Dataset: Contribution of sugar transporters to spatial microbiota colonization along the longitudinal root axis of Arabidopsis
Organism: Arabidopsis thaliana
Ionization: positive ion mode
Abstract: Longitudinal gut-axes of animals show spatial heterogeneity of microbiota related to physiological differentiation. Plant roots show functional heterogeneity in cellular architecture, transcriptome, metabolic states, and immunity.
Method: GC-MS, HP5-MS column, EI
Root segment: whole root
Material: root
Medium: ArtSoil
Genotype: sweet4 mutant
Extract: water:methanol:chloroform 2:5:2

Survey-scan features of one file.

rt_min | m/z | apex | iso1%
23.52 | 239.1 | 2.9e3 | -
23.52 | 241.1 | 2.7e3 | -
23.52 | 344.1 | 2.6e3 | -
23.52 | 372.2 | 2.6e3 | -
23.52 | 110.0 | 2.6e3 | -
23.52 | 229.1 | 1.9e3 | -
23.52 | 118.0 | 1.8e3 | -
23.52 | 295.1 | 1.7e3 | -
23.52 | 309.2 | 1.7e3 | 35
23.52 | 212.1 | 1.6e3 | -
23.52 | 140.1 | 1.5e3 | -
23.52 | 120.1 | 3.7e3 | -
23.52 | 271.2 | 3.0e3 | -
23.52 | 352.3 | 2.5e3 | -
23.52 | 469.4 | 2.2e3 | 38
23.52 | 345.1 | 1.7e3 | -
23.52 | 92.0 | 1.5e3 | -
23.52 | 186.0 | 1.3e3 | -
23.52 | 233.0 | 1.3e3 | -
23.52 | 198.0 | 1.3e3 | -
23.52 | 231.0 | 1.4e3 | -
23.52 | 141.0 | 1.4e3 | -
23.52 | 174.1 | 1.3e3 | -
23.57 | 315.0 | 2.4e3 | -
23.66 | 103.0 | 9.0e3 | -
23.66 | 203.0 | 1.7e3 | -
23.66 | 333.0 | 1.6e3 | -
23.66 | 347.1 | 1.2e3 | -
23.67 | 129.0 | 8.5e3 | -
23.67 | 271.1 | 5.0e3 | -
23.67 | 245.1 | 2.2e3 | -
23.67 | 232.1 | 7.1e3 | -
23.67 | 169.0 | 6.4e3 | -
23.67 | 189.0 | 3.1e3 | -
23.67 | 320.1 | 2.9e3 | -
23.67 | 233.0 | 2.3e3 | -
23.67 | 231.0 | 2.0e3 | -
23.67 | 170.0 | 1.4e3 | -
23.67 | 230.0 | 1.4e3 | -
23.67 | 260.0 | 1.3e3 | -
23.67 | 243.1 | 5.3e3 | -
23.67 | 204.1 | 4.8e3 | -
23.67 | 262.1 | 2.6e3 | -
23.67 | 305.1 | 2.5e3 | -
23.67 | 319.1 | 2.3e3 | -
23.67 | 229.1 | 1.9e3 | -
23.67 | 244.0 | 1.7e3 | -
23.67 | 334.1 | 1.6e3 | -
23.67 | 234.0 | 1.3e3 | -
23.68 | 205.0 | 4.2e3 | -
23.68 | 157.0 | 2.6e3 | -
23.68 | 306.1 | 2.2e3 | -
23.68 | 272.0 | 1.5e3 | -
23.69 | 221.1 | 9.7e3 | -
23.69 | 431.1 | 1.8e3 | -
23.69 | 429.1 | 5.3e3 | -
23.69 | 415.0 | 1.4e3 | -
23.70 | 355.1 | 8.7e3 | 39
23.70 | 295.1 | 3.0e3 | -
23.70 | 222.0 | 2.6e3 | -
23.70 | 369.1 | 1.5e3 | -
23.70 | 430.1 | 2.5e3 | -
23.70 | 504.1 | 1.4e3 | 52
23.70 | 503.1 | 1.6e3 | -
23.73 | 483.4 | 1.4e3 | 43
23.90 | 482.4 | 1.3e3 | -
23.91 | 65.0 | 1.5e3 | -
23.91 | 166.0 | 1.8e3 | -
23.91 | 313.1 | 1.6e3 | -
23.91 | 125.1 | 9.2e3 | -
23.91 | 214.1 | 7.6e3 | -
23.91 | 174.1 | 7.5e3 | -
23.91 | 169.1 | 7.3e3 | -
23.91 | 197.1 | 7.1e3 | -
23.91 | 101.0 | 4.4e3 | -
23.91 | 141.1 | 4.3e3 | -
23.91 | 216.1 | 4.1e3 | -
23.91 | 142.0 | 3.5e3 | -
23.91 | 342.2 | 3.1e3 | -
23.91 | 104.0 | 2.9e3 | -
23.91 | 289.2 | 2.7e3 | -
23.91 | 345.2 | 2.5e3 | -
23.91 | 170.0 | 2.2e3 | -
23.91 | 194.0 | 2.2e3 | -
23.91 | 291.1 | 1.5e3 | -
23.91 | 212.1 | 1.5e3 | -
23.91 | 344.1 | 1.4e3 | -
23.91 | 290.2 | 1.4e3 | -
23.91 | 270.0 | 1.3e3 | -
23.92 | 329.3 | 1.1e4 | 33
23.92 | 201.1 | 1.1e4 | 24
23.92 | 132.1 | 1.1e4 | -
23.92 | 158.1 | 9.7e3 | -
23.92 | 171.1 | 9.7e3 | -
23.92 | 247.2 | 9.4e3 | 29
23.92 | 108.1 | 9.4e3 | -
23.92 | 106.1 | 9.2e3 | -
23.92 | 162.1 | 8.8e3 | -
23.92 | 122.1 | 8.8e3 | -
23.92 | 259.2 | 8.7e3 | 29
